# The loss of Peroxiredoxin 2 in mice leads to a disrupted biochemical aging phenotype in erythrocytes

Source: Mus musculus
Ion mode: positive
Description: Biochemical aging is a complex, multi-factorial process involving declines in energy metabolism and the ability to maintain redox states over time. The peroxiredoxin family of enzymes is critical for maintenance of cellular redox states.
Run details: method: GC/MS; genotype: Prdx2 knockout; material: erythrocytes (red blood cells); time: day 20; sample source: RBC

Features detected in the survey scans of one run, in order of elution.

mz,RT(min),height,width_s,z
71.9,7.84,1.4e5,1,-
211.2,7.84,7.5e4,1,-
59.1,7.84,7.5e4,2,-
193.2,7.85,7.6e4,2,-
170.2,7.87,2.0e5,1,1
72.2,7.87,1.6e5,2,-
189.3,7.88,6.5e4,2,-
149.2,7.88,9.2e4,1,-
74.1,7.89,1.2e5,1,-
148.2,7.89,1.1e5,2,-
221.1,7.89,8.5e4,2,-
233.0,7.89,7.0e4,1,-
133.0,7.89,1.2e5,2,-
69.0,7.90,1.2e5,4,-
133.2,7.92,6.5e4,2,-
281.3,7.92,1.1e5,3,-
188.2,7.94,1.8e5,1,-
132.0,7.95,6.7e4,2,-
74.1,7.95,7.5e4,3,-
299.1,7.97,6.5e4,2,-
191.2,7.98,8.0e4,4,-
207.9,7.99,1.2e5,3,-
96.1,8.04,9.3e4,1,-
206.7,8.07,2.3e5,2,-
146.3,8.07,1.6e5,3,-
149.2,8.07,1.3e5,1,-
180.1,8.08,2.4e5,1,1
193.2,8.08,1.9e5,2,-
271.2,8.08,1.5e5,1,-
133.1,8.08,1.2e5,2,-
103.0,8.08,1.2e5,1,-
71.1,8.08,1.1e5,1,-
104.1,8.08,1.1e5,1,-
192.2,8.08,1.0e5,2,-
131.2,8.08,1.0e5,3,-
191.1,8.08,1.0e5,5,-
59.1,8.08,1.0e5,1,-
58.1,8.08,8.2e4,2,-
268.6,8.08,8.0e4,1,-
177.3,8.08,7.9e4,2,-
